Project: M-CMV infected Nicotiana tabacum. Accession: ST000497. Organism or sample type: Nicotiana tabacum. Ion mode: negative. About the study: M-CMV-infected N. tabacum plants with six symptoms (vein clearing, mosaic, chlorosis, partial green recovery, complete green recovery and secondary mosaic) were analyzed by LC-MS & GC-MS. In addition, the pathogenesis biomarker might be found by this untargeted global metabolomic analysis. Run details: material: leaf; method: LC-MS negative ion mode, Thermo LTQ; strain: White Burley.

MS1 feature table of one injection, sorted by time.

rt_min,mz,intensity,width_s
0.77,595.1,1.1e3,3
0.77,633.3,1.0e3,3
0.77,457.2,1.0e3,2
0.77,499.3,1.0e3,2
0.78,284.2,7.8e3,2
0.78,203.0,5.6e3,5
0.78,219.9,4.6e3,7
0.78,300.2,3.4e3,5
0.78,324.1,2.6e3,5
0.78,236.2,2.2e3,3
0.78,471.1,1.4e3,3
0.78,330.8,1.4e3,2
0.79,254.1,9.6e3,5
0.79,200.9,5.7e3,10
0.79,302.1,2.2e3,3
0.79,258.4,1.2e3,3
0.79,295.1,1.1e3,8
0.79,372.5,1.1e3,2
0.79,485.9,1.0e3,2
0.80,86.3,5.0e3,5
0.80,384.0,1.6e3,2
0.80,206.2,1.3e3,7
0.81,204.1,5.1e3,3
0.81,190.1,2.9e3,9
0.81,278.0,2.0e3,4
0.81,495.2,1.1e3,2
0.82,683.0,4.3e3,1
0.82,387.0,4.0e3,2
0.82,422.2,3.4e3,2
0.82,424.0,2.4e3,2
0.82,441.0,1.8e3,3
0.82,425.0,1.4e3,4
0.82,462.9,1.1e3,3
0.83,404.2,5.2e3,3
0.83,422.9,5.1e3,3
0.83,705.2,1.9e3,2
0.83,440.6,1.9e3,3
0.84,234.0,2.3e3,3
0.84,292.1,1.2e3,4
0.85,130.1,3.5e3,12
0.85,256.2,3.0e3,14
0.87,665.2,1.1e3,2
0.87,450.2,1.0e3,2
0.88,111.4,6.9e3,2
0.88,333.0,4.6e3,2
0.88,374.1,1.0e3,2
0.89,221.0,4.8e3,3
0.89,236.8,2.3e3,9
0.89,309.2,1.9e3,3
0.89,303.1,1.4e3,5
0.90,178.2,5.9e3,11
0.90,260.1,2.6e3,2
0.90,304.0,7.4e3,2
0.90,417.2,1.3e3,2
0.91,264.8,4.9e3,2
0.94,160.3,1.9e3,6
0.95,309.1,1.2e3,2
0.97,260.1,2.0e3,3
0.98,536.2,2.0e3,3
0.99,294.0,1.6e3,2
0.99,254.0,7.7e3,3
0.99,315.1,2.0e3,2
0.99,276.1,1.3e3,2
1.00,236.1,1.3e3,4
1.01,327.1,5.1e3,2
1.03,243.1,2.3e3,2
1.04,320.1,1.3e3,2
1.04,305.0,6.1e3,2
1.05,253.1,3.0e3,2
1.05,271.1,1.7e3,3
1.05,277.1,1.1e3,5
1.06,172.1,4.1e3,3
1.07,303.0,4.0e3,1
1.07,477.4,4.0e3,1
1.07,402.3,2.5e3,2
1.07,359.2,2.5e3,2
1.07,267.0,2.1e3,4
1.07,535.2,1.8e3,2
1.07,401.1,1.8e3,2
1.07,493.2,1.8e3,1
1.07,268.2,1.4e3,4
1.07,479.3,1.4e3,3
1.07,417.1,1.1e3,2
1.07,251.1,1.1e3,3
1.08,269.1,2.9e3,4
1.08,215.0,2.1e3,2
1.08,342.3,1.9e3,5
1.08,235.0,1.7e3,3
1.08,331.1,1.7e3,2
1.08,148.1,1.0e4,2
1.08,245.1,3.4e3,2
1.08,206.0,2.9e3,2
1.08,308.1,1.1e3,2
1.09,202.1,6.1e3,2
1.12,373.2,3.6e3,2
1.12,297.1,1.8e3,3
1.13,989.2,3.1e3,3
1.13,178.2,2.2e3,9
1.13,439.2,1.7e3,2
1.14,503.3,1.9e3,2
1.14,395.2,1.3e3,3
1.16,222.1,1.9e3,13
1.16,257.2,1.5e3,2
1.16,291.1,1.1e3,2
1.17,100.0,6.3e3,5
1.17,330.1,4.7e3,2
1.17,267.1,4.3e3,3
1.17,156.1,1.5e3,6
1.17,188.1,5.5e3,2
1.17,217.0,4.3e3,2
1.17,216.0,4.0e3,2
1.17,365.1,3.6e3,2
1.17,108.0,3.3e3,2
1.17,259.1,2.3e3,4
1.17,313.2,2.3e3,3
1.17,295.0,1.7e3,2
1.17,286.9,1.2e3,2
1.17,303.0,1.2e3,2
1.18,309.1,8.3e3,2
1.18,203.0,7.6e3,2
1.18,279.9,2.9e3,4
1.18,235.1,1.5e3,2
1.18,437.0,1.4e3,4
1.18,302.0,1.1e3,2
1.19,230.0,1.9e3,3
1.20,225.9,4.8e3,2
1.20,371.2,1.1e3,3
1.22,304.3,1.3e3,6
1.22,96.2,2.0e3,6
1.22,239.0,1.2e3,8
1.22,383.2,1.0e3,7
1.23,237.9,2.1e3,6
1.23,467.3,1.3e3,2
1.24,282.0,1.9e3,5
1.24,341.2,1.6e3,3
1.25,329.2,1.7e3,3
1.26,610.2,2.8e3,2
1.26,409.2,1.6e3,2
1.26,286.0,1.1e3,3
1.26,503.0,4.3e3,3
1.26,285.2,1.2e3,4
1.27,459.0,2.0e3,1
1.27,396.7,1.2e3,4
1.28,373.3,2.0e3,3
1.29,297.0,9.1e3,2
1.29,173.0,4.7e3,3
1.29,108.0,2.7e3,3
1.30,208.0,7.9e3,2
1.30,217.0,4.5e3,3
1.30,259.1,2.5e3,9
1.30,467.2,2.1e3,2
1.30,222.1,2.0e3,10
1.30,252.0,1.4e3,3
1.30,350.2,1.0e3,2
1.31,170.0,4.0e3,3
1.31,462.0,1.2e3,2
1.32,189.1,1.4e3,3
1.32,303.3,1.1e3,2
1.33,500.2,3.5e3,1
1.33,188.0,3.2e3,3
1.33,611.1,2.2e3,1
1.33,353.2,1.9e3,3
1.33,251.0,1.0e3,3
1.34,142.1,3.5e3,2
1.34,361.3,2.6e3,1
1.34,421.2,2.1e3,2
1.34,236.6,1.4e3,10
1.34,314.2,1.1e3,4
1.34,210.1,1.1e3,3
1.35,311.2,2.1e3,2
1.35,358.3,1.1e3,3
1.35,410.9,2.0e3,2
1.35,662.0,1.6e3,1
1.36,234.1,2.9e3,2
1.36,433.3,1.7e3,2
1.36,345.1,1.3e3,2
1.37,288.9,9.6e3,2
1.37,509.2,4.2e3,2
1.37,630.9,3.9e3,3
1.37,337.1,2.3e3,2
1.37,303.2,1.8e3,2
1.37,261.0,1.7e3,3
1.37,743.2,1.5e3,2
1.37,581.3,1.5e3,2
1.37,887.1,1.4e3,4
1.38,399.1,9.0e3,2
1.38,304.2,4.1e3,3
1.38,327.0,4.0e3,2
1.38,714.9,2.4e3,1
1.38,533.2,1.3e3,2
1.38,307.1,6.2e3,2
1.38,281.1,6.2e3,2
1.38,205.0,4.6e3,2
1.38,194.2,2.7e3,5
1.38,374.1,1.7e3,2
1.38,522.3,1.2e3,4
1.39,194.9,5.8e3,3
1.39,308.1,3.7e3,2
1.39,192.0,3.2e3,5
1.39,190.3,2.3e3,5
